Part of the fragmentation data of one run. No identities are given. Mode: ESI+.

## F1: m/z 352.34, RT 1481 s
[81.58,100.0]
[91.46,9.1]
[94.48,20.8]
[95.48,10.6]
[108.38,6.9]
[122.28,17.9]
[136.20,12.3]
[150.13,9.3]
[165.07,16.4]
[193.94,72.2]

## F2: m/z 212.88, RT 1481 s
[93.52,5.0]
[144.15,8.3]
[155.07,8.1]
[168.01,4.0]
[169.01,71.9]
[170.01,34.4]
[197.90,37.6]
[198.90,3.6]
[198.91,3.1]
[212.88,100.0]

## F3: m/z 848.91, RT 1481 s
[91.46,100.0]
[158.95,19.9]
[226.71,56.5]
[294.75,9.9]
[363.09,21.0]
[431.72,17.0]
[500.62,9.1]
[569.78,5.3]
[847.11,5.2]
[848.89,5.4]

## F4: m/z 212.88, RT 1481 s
[93.52,3.9]
[115.33,5.4]
[118.32,4.0]
[144.14,4.8]
[169.01,50.2]
[170.01,26.0]
[171.01,3.7]
[197.90,27.5]
[212.78,3.4]
[212.88,100.0]

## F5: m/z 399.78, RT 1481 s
[81.58,8.2]
[150.12,6.9]
[165.06,10.8]
[193.95,5.6]
[197.95,6.3]
[207.92,7.4]
[340.21,5.8]
[399.72,9.8]
[399.74,11.1]
[399.78,100.0]

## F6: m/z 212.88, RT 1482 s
[65.74,4.6]
[118.32,5.5]
[142.15,7.6]
[144.15,10.7]
[169.01,47.7]
[170.01,37.5]
[171.01,3.8]
[197.90,31.5]
[198.90,6.9]
[212.88,100.0]

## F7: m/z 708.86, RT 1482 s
[91.46,52.2]
[158.95,14.6]
[226.71,100.0]
[227.71,5.1]
[294.75,7.4]
[363.09,6.1]
[431.72,5.1]
[706.62,5.8]
[708.68,10.5]

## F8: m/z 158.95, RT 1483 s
[91.46,100.0]
[91.53,10.2]
[92.53,9.6]
[116.33,11.4]
[142.16,9.0]
[159.07,4.5]

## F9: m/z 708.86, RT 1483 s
[91.46,49.3]
[158.95,12.8]
[226.71,100.0]
[294.76,4.1]
[363.09,4.8]
[708.56,4.3]
[708.68,3.0]

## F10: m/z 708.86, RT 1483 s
[89.56,3.7]
[91.46,43.0]
[158.95,14.6]
[226.71,100.0]
[292.74,3.6]
[294.75,6.3]
[363.10,6.1]
[706.61,6.5]
[708.56,4.5]
[708.68,5.2]

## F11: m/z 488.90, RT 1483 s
[81.58,9.5]
[91.45,11.6]
[132.25,5.8]
[165.07,10.4]
[193.94,8.3]
[216.69,7.3]
[288.06,5.2]
[486.93,5.5]
[488.86,8.9]
[488.90,100.0]

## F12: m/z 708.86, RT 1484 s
[91.46,40.1]
[101.46,6.0]
[158.95,15.4]
[226.71,100.0]
[228.71,3.3]
[294.75,7.7]
[363.09,5.0]
[431.72,6.5]
[706.61,4.6]
[708.68,4.6]

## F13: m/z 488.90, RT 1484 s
[81.58,9.6]
[97.53,4.4]
[102.51,4.6]
[160.09,4.7]
[165.07,19.0]
[193.94,9.2]
[194.94,4.8]
[194.96,4.7]
[263.93,4.5]
[488.90,100.0]

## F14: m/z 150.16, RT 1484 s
[77.64,9.3]
[92.52,7.8]
[93.53,11.4]
[106.42,20.3]
[109.23,13.1]
[120.32,13.4]
[134.23,12.3]
[135.24,19.0]
[135.31,8.2]
[150.16,100.0]

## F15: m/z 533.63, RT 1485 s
[91.45,8.9]
[102.46,8.8]
[156.95,5.6]
[158.95,10.8]
[174.04,6.4]
[226.71,17.6]
[235.89,6.3]
[533.63,100.0]
[533.70,5.6]
[533.72,10.7]

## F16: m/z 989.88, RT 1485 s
[91.46,100.0]
[135.14,12.5]
[158.95,37.5]
[162.02,10.2]
[174.04,16.2]
[226.71,43.6]
[363.09,37.5]
[431.72,38.7]
[500.61,17.2]
[987.18,12.5]

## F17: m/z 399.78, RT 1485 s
[81.58,35.8]
[95.47,7.6]
[108.38,13.3]
[111.32,7.4]
[136.21,10.0]
[158.95,7.4]
[202.40,8.4]
[226.88,7.0]
[399.70,7.2]
[399.78,100.0]

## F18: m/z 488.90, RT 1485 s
[81.51,6.9]
[81.58,7.2]
[94.48,6.0]
[158.95,6.1]
[165.07,17.8]
[192.94,6.3]
[193.95,20.3]
[216.69,6.4]
[226.70,6.5]
[488.90,100.0]

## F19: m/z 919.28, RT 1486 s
[91.46,100.0]
[156.95,13.1]
[158.95,51.8]
[174.04,7.8]
[226.71,64.8]
[363.09,44.6]
[431.72,34.9]
[500.61,9.1]
[579.45,8.4]
[917.24,13.1]

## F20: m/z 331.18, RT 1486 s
[142.14,8.3]
[158.09,20.6]
[174.03,8.8]
[193.93,9.5]
[193.95,11.1]
[196.93,8.1]
[237.91,10.0]
[286.95,10.4]
[301.00,17.8]
[331.18,100.0]

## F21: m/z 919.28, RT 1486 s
[85.63,11.8]
[91.46,100.0]
[92.45,9.6]
[158.95,33.3]
[174.04,20.0]
[226.71,62.5]
[294.75,14.5]
[363.09,39.7]
[431.72,38.4]
[500.62,16.6]

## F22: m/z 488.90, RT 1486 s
[59.82,4.7]
[81.58,9.4]
[91.45,11.1]
[164.06,9.3]
[165.07,12.0]
[166.06,6.2]
[193.95,18.9]
[226.71,6.6]
[249.90,8.3]
[488.90,100.0]

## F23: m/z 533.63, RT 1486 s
[91.46,5.9]
[132.23,4.7]
[158.95,7.8]
[175.96,4.4]
[185.93,4.1]
[226.71,5.9]
[275.94,4.6]
[402.72,5.3]
[533.63,100.0]
[533.72,5.7]

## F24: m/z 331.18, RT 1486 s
[91.46,7.6]
[97.53,8.5]
[158.09,12.7]
[181.97,11.0]
[193.95,8.2]
[198.94,7.4]
[258.99,8.2]
[284.93,10.8]
[301.01,7.6]
[331.18,100.0]

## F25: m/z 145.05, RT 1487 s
[63.65,65.9]
[104.32,9.6]
[122.19,25.1]
[132.12,100.0]

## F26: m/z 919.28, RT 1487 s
[71.74,10.5]
[91.46,100.0]
[158.95,23.9]
[174.04,23.2]
[226.71,98.1]
[272.79,10.8]
[363.09,27.6]
[431.72,50.6]
[500.61,24.6]
[919.13,14.5]

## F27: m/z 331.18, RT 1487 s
[81.54,10.1]
[104.35,9.9]
[111.35,12.0]
[121.33,8.0]
[133.13,10.7]
[134.24,20.0]
[173.03,10.9]
[179.96,10.4]
[298.99,9.6]
[331.18,100.0]

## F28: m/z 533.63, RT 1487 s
[91.46,7.5]
[158.95,6.5]
[172.04,4.6]
[174.04,4.9]
[194.94,4.5]
[195.94,4.8]
[322.18,4.8]
[362.45,4.5]
[533.63,100.0]
[533.71,10.4]

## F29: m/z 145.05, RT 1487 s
[63.65,75.2]
[104.32,13.0]
[122.19,23.9]
[132.12,100.0]

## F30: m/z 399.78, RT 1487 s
[59.82,9.7]
[81.51,7.9]
[81.59,29.6]
[150.16,13.5]
[165.07,11.0]
[193.94,9.3]
[210.90,8.4]
[355.32,12.4]
[399.74,9.9]
[399.78,100.0]

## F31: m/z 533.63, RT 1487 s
[91.46,22.4]
[158.95,13.7]
[202.84,5.2]
[226.71,5.5]
[250.91,5.5]
[277.96,5.2]
[332.21,5.8]
[390.70,7.5]
[533.63,100.0]
[533.72,13.7]

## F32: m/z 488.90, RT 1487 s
[81.58,27.3]
[94.48,8.8]
[148.16,6.2]
[158.95,7.6]
[164.06,5.9]
[174.04,8.8]
[216.69,12.4]
[226.71,11.1]
[488.90,100.0]
[488.95,8.8]

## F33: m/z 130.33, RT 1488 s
[46.93,8.3]
[59.82,30.8]
[60.81,6.9]
[61.79,14.0]
[83.61,5.8]
[86.62,5.8]
[87.57,6.0]
[88.62,100.0]
[89.64,5.1]
[130.33,47.3]

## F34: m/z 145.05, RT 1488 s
[63.65,100.0]
[104.32,11.8]
[122.19,24.8]
[132.12,89.6]

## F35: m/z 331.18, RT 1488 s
[58.83,6.6]
[99.39,7.8]
[122.29,6.6]
[171.03,18.8]
[182.97,7.0]
[193.95,14.6]
[285.93,9.2]
[301.01,7.8]
[315.08,7.6]
[331.18,100.0]

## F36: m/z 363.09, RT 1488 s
[91.46,100.0]
[158.95,31.5]
[226.71,12.6]

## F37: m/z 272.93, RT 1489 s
[53.81,8.6]
[70.73,10.9]
[132.25,10.1]
[150.01,8.8]
[159.05,12.7]
[174.03,9.1]
[194.97,10.4]
[253.86,13.2]
[272.87,9.6]
[272.93,100.0]

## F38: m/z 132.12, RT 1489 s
[59.82,10.5]
[60.79,5.3]
[63.65,100.0]
[65.63,33.2]
[72.73,3.1]
[132.12,4.1]

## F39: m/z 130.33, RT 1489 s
[46.92,45.4]
[57.84,14.1]
[59.82,65.3]
[60.79,24.2]
[63.65,16.7]
[77.64,17.0]
[84.60,12.1]
[88.62,100.0]
[122.28,15.0]
[130.33,89.9]

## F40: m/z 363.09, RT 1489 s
[91.46,100.0]
[158.95,40.5]
[226.71,15.7]

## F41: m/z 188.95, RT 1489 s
[65.63,7.7]
[91.53,25.6]
[115.33,10.2]
[116.32,7.3]
[118.32,11.0]
[143.15,9.6]
[144.16,12.7]
[154.08,11.3]
[171.02,47.0]
[188.95,100.0]

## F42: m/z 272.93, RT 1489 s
[91.45,11.1]
[103.39,5.2]
[144.16,6.2]
[148.14,6.6]
[159.05,5.6]
[172.90,4.4]
[172.93,7.0]
[194.92,5.0]
[242.85,6.4]
[272.93,100.0]

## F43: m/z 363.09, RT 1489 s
[91.46,100.0]
[158.95,39.0]
[226.71,15.7]

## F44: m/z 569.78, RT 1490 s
[91.46,36.5]
[158.95,20.8]
[226.71,100.0]
[227.71,3.3]
[569.45,4.8]

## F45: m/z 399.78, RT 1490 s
[59.82,8.0]
[81.58,18.3]
[91.45,4.3]
[94.48,11.0]
[96.52,7.9]
[150.13,4.5]
[181.97,4.3]
[370.06,4.7]
[399.74,3.8]
[399.78,100.0]

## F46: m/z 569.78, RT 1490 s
[91.46,44.6]
[158.95,25.7]
[226.71,100.0]
[569.44,6.1]

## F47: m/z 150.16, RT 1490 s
[65.63,13.1]
[79.64,14.6]
[92.52,9.6]
[106.42,8.8]
[109.23,13.8]
[120.32,18.6]
[122.33,11.7]
[134.24,12.1]
[135.24,28.0]
[150.16,100.0]

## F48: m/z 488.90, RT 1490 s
[81.58,14.1]
[91.46,15.3]
[165.07,14.2]
[192.94,7.0]
[193.95,18.6]
[209.90,8.7]
[210.90,5.5]
[226.71,9.1]
[350.32,6.7]
[488.90,100.0]

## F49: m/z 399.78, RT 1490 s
[81.58,17.8]
[103.39,5.1]
[108.38,4.3]
[164.06,11.5]
[165.07,6.9]
[191.91,4.1]
[191.94,8.1]
[218.76,6.4]
[235.87,5.0]
[399.78,100.0]

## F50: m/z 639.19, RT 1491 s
[91.46,44.1]
[158.95,13.3]
[226.71,100.0]
[227.71,4.1]
[294.75,4.6]
[363.10,3.5]
[638.94,10.1]

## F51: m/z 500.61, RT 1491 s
[91.46,100.0]
[158.95,53.1]
[159.95,5.4]
[226.71,97.5]
[228.71,3.3]

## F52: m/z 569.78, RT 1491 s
[91.46,60.3]
[158.95,22.0]
[226.71,100.0]
[227.71,3.5]
[569.45,5.2]

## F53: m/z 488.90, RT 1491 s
[81.51,10.0]
[91.46,8.4]
[101.46,8.1]
[120.32,8.9]
[164.06,8.9]
[165.07,9.4]
[193.95,14.7]
[226.71,14.5]
[231.86,8.1]
[488.90,100.0]

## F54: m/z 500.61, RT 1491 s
[91.46,67.5]
[101.46,4.9]
[158.95,44.9]
[226.71,100.0]
[227.71,4.3]

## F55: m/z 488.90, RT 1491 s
[81.51,6.7]
[81.58,9.3]
[91.53,4.5]
[165.07,26.1]
[193.95,19.7]
[194.95,4.7]
[216.69,5.5]
[222.89,4.4]
[290.99,4.8]
[488.90,100.0]

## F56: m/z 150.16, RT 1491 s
[77.64,7.2]
[80.63,5.4]
[91.53,9.3]
[92.52,4.3]
[109.23,12.0]
[109.40,4.5]
[122.32,20.7]
[134.24,7.2]
[135.24,42.1]
[150.17,100.0]

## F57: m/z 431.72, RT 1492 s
[59.82,4.2]
[91.46,100.0]
[101.46,17.0]
[158.95,92.7]
[226.71,56.0]
[430.10,7.2]

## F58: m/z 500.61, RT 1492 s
[91.46,89.1]
[158.95,64.0]
[226.71,100.0]
[227.71,3.2]
[294.75,3.3]

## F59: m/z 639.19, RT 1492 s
[91.46,36.1]
[158.95,17.8]
[226.71,100.0]
[227.71,6.2]
[638.94,8.1]

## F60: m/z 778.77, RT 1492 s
[91.46,100.0]
[158.95,11.3]
[178.89,4.9]
[226.71,97.2]
[294.75,8.6]
[363.09,15.0]
[365.11,5.1]
[431.72,4.9]
[776.60,5.4]
[778.67,4.3]

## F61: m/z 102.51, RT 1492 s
[46.92,2.8]
[58.83,24.3]
[59.82,35.6]
[60.79,1.8]
[60.81,1.7]
[72.73,6.8]
[73.72,1.5]
[74.72,33.0]
[102.51,100.0]

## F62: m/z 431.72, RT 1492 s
[59.82,4.5]
[91.46,100.0]
[101.46,5.7]
[158.95,73.1]
[226.71,35.0]
[430.10,8.4]

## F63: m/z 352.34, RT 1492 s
[81.52,5.7]
[81.58,100.0]
[94.48,23.4]
[108.38,5.2]
[150.13,27.9]
[165.06,21.9]
[178.95,6.2]
[193.95,40.1]
[194.95,10.3]
[209.89,13.4]

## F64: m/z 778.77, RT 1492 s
[91.46,95.9]
[98.51,8.5]
[158.95,15.1]
[164.94,6.4]
[226.71,100.0]
[294.76,7.8]
[363.09,16.6]
[364.11,7.9]
[431.72,10.1]
[776.59,7.4]

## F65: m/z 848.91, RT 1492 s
[91.46,100.0]
[158.95,24.9]
[162.02,6.4]
[226.71,85.1]
[294.75,5.6]
[296.77,5.7]
[363.09,42.0]
[431.72,35.7]
[500.61,7.2]
[846.91,5.8]

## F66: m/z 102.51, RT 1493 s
[46.93,1.1]
[58.83,14.7]
[59.82,27.6]
[60.80,1.3]
[60.81,2.5]
[72.73,3.7]
[74.72,23.5]
[102.51,100.0]

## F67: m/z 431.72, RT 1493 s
[59.82,5.5]
[91.46,100.0]
[92.45,3.5]
[101.46,4.2]
[158.95,97.5]
[226.71,44.6]
[430.10,13.1]

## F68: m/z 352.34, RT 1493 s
[81.51,13.4]
[81.58,100.0]
[94.48,23.3]
[108.38,13.4]
[122.28,11.0]
[136.20,10.0]
[150.13,22.3]
[165.07,19.1]
[193.95,55.1]
[209.90,11.0]

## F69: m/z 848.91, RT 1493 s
[91.46,100.0]
[125.30,5.6]
[156.95,13.7]
[158.95,24.8]
[226.71,59.7]
[294.76,12.5]
[363.09,42.1]
[399.75,5.5]
[429.68,4.9]
[431.72,24.9]

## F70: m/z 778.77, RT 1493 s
[91.46,63.6]
[158.95,17.2]
[178.89,9.3]
[226.71,100.0]
[227.71,6.4]
[294.75,6.8]
[363.09,18.0]
[431.72,6.6]
[778.43,6.2]
[778.67,9.7]

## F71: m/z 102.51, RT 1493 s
[46.93,1.4]
[58.83,22.6]
[59.82,35.9]
[60.80,1.2]
[60.81,3.1]
[72.73,7.2]
[74.72,23.1]
[102.51,100.0]

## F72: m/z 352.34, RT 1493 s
[81.51,4.3]
[81.58,100.0]
[94.48,20.5]
[108.38,6.5]
[136.20,12.9]
[137.20,7.2]
[150.13,19.0]
[165.06,17.8]
[193.94,44.0]
[209.89,13.0]

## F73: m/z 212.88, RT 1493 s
[115.33,6.4]
[143.15,4.9]
[155.07,8.1]
[155.08,6.4]
[168.01,4.7]
[169.01,46.0]
[170.01,52.0]
[197.90,44.8]
[198.90,6.0]
[212.88,100.0]

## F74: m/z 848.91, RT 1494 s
[91.46,100.0]
[158.95,21.5]
[226.71,80.2]
[229.95,5.4]
[235.89,6.4]
[244.76,6.2]
[294.75,13.2]
[311.21,5.5]
[363.10,30.2]
[431.72,24.2]

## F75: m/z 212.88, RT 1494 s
[102.43,2.5]
[140.15,2.4]
[144.14,4.2]
[144.16,3.9]
[168.01,3.8]
[169.01,27.3]
[170.01,24.6]
[197.90,21.5]
[198.90,9.0]
[212.88,100.0]

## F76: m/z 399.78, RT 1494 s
[81.58,32.1]
[94.48,14.7]
[95.48,12.3]
[95.53,14.5]
[101.46,16.4]
[106.41,11.1]
[164.06,20.0]
[183.98,10.6]
[399.72,10.4]
[399.78,100.0]

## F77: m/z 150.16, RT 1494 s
[91.53,10.2]
[92.52,11.5]
[94.51,8.9]
[106.40,8.6]
[106.42,9.3]
[123.32,11.7]
[134.24,8.4]
[135.24,17.7]
[136.24,9.5]
[150.16,100.0]

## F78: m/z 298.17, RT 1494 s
[46.92,14.1]
[55.84,9.5]
[57.84,11.8]
[74.72,16.4]
[85.63,8.1]
[97.50,9.5]
[97.52,7.9]
[158.95,9.5]
[228.95,7.6]
[298.17,100.0]

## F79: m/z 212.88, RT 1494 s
[93.52,5.4]
[117.32,12.1]
[142.15,4.4]
[144.16,14.7]
[169.01,62.4]
[170.01,44.1]
[171.01,11.2]
[197.90,30.4]
[198.90,6.3]
[212.88,100.0]

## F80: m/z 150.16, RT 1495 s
[79.64,20.3]
[91.53,15.4]
[106.42,22.1]
[107.41,13.0]
[121.26,11.6]
[134.24,18.6]
[135.24,34.0]
[135.25,12.6]
[136.23,13.0]
[150.16,100.0]

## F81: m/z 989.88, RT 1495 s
[59.81,9.6]
[91.46,100.0]
[158.95,22.0]
[206.89,9.8]
[226.71,24.7]
[247.57,9.6]
[363.09,15.7]
[431.71,30.2]
[500.61,11.3]
[987.17,15.7]

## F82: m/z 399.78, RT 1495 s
[59.82,6.9]
[81.58,70.2]
[91.46,6.9]
[150.13,9.2]
[158.96,7.1]
[161.05,10.1]
[193.95,24.8]
[229.95,8.3]
[244.40,9.9]
[399.78,100.0]

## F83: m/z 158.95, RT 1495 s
[65.68,13.7]
[91.46,100.0]
[114.33,7.9]
[115.34,8.4]
[117.32,8.6]
[128.25,7.7]
[130.23,7.7]
[132.23,13.5]
[140.15,9.8]
[143.15,10.5]

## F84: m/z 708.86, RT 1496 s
[91.46,51.1]
[158.95,18.2]
[226.71,100.0]
[294.75,5.8]
[363.09,7.4]
[706.62,4.2]
[708.53,4.8]
[708.56,3.8]
[708.59,4.1]
[708.68,9.9]

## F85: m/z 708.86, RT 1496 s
[91.46,66.7]
[92.45,3.7]
[158.95,22.7]
[226.71,100.0]
[226.73,4.2]
[227.72,4.0]
[254.94,4.2]
[294.75,5.7]
[363.10,6.5]
[708.68,7.3]

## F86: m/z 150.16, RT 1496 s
[65.63,13.3]
[80.62,6.5]
[91.53,9.6]
[93.52,8.1]
[94.52,8.9]
[106.41,11.1]
[117.34,7.6]
[120.33,8.9]
[135.24,26.0]
[150.16,100.0]

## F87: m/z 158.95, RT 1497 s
[65.68,10.4]
[91.46,100.0]

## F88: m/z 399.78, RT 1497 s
[81.52,8.8]
[81.59,10.6]
[94.48,19.3]
[158.95,7.9]
[193.95,12.4]
[235.87,8.1]
[261.89,10.3]
[370.04,9.9]
[399.76,10.3]
[399.78,100.0]

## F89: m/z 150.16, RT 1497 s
[51.85,11.3]
[79.64,27.3]
[92.52,9.6]
[93.53,12.8]
[109.23,20.9]
[124.18,10.1]
[134.24,15.2]
[135.24,25.1]
[135.25,15.5]
[150.16,100.0]

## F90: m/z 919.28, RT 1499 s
[73.68,5.4]
[91.46,100.0]
[158.95,9.9]
[162.02,8.4]
[174.04,15.1]
[226.71,54.0]
[363.10,32.8]
[388.61,5.2]
[431.71,32.6]
[919.65,5.6]

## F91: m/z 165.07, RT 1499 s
[66.73,16.0]
[93.52,8.3]
[102.44,16.3]
[107.43,9.7]
[114.33,14.6]
[120.32,19.1]
[124.30,100.0]
[134.24,18.3]
[146.14,8.6]
[165.10,9.4]

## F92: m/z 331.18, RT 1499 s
[58.83,5.6]
[105.43,6.2]
[118.32,6.5]
[140.15,5.5]
[171.03,6.9]
[259.88,8.4]
[271.89,6.9]
[285.94,12.3]
[315.07,7.0]
[331.18,100.0]

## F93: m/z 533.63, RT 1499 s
[59.82,5.1]
[83.63,4.5]
[91.46,11.9]
[158.09,5.2]
[158.95,6.1]
[159.95,5.2]
[210.92,4.7]
[226.71,7.4]
[376.57,4.6]
[533.63,100.0]

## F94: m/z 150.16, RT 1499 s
[65.63,6.7]
[91.53,15.9]
[107.42,11.9]
[109.23,14.9]
[120.32,16.1]
[122.32,12.5]
[134.10,7.5]
[134.24,23.6]
[135.24,49.4]
[150.16,100.0]

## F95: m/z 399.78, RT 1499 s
[63.71,16.7]
[81.58,18.1]
[95.46,7.9]
[164.06,10.4]
[166.06,10.0]
[193.95,7.7]
[197.94,10.2]
[370.06,8.8]
[370.57,7.7]
[399.78,100.0]

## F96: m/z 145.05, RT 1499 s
[63.65,54.4]
[104.32,13.7]
[122.19,25.6]
[132.12,100.0]

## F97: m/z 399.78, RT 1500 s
[72.72,4.5]
[81.58,13.9]
[119.34,4.3]
[156.95,4.4]
[193.94,7.9]
[205.95,4.7]
[323.13,5.1]
[353.17,5.6]
[357.40,5.8]
[399.78,100.0]

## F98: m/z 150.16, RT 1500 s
[77.64,9.3]
[93.52,5.6]
[105.41,8.6]
[106.42,8.1]
[107.42,13.6]
[120.32,7.5]
[121.32,7.0]
[134.24,33.0]
[135.24,16.5]
[150.16,100.0]

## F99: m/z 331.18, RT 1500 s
[57.84,14.2]
[80.64,6.6]
[91.45,6.5]
[129.13,6.3]
[158.09,12.9]
[171.03,7.0]
[193.95,8.1]
[207.90,13.1]
[331.14,9.1]
[331.18,100.0]

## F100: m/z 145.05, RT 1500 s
[63.65,77.9]
[104.32,13.4]
[122.19,30.1]
[132.12,100.0]
[133.11,3.4]

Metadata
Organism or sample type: Pseudomonas aeruginosa
Mass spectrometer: timsTOF Pro
Study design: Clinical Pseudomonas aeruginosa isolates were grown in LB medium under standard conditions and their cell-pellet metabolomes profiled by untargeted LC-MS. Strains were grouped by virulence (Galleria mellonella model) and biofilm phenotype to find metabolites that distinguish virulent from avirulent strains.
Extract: methanol
Material: bacterial cell pellet
Strain: isolate MHH16050
Time: grown to OD600 about 2
Method: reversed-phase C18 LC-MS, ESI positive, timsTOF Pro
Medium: LB medium
Data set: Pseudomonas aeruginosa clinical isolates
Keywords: Pseudomonas aeruginosa
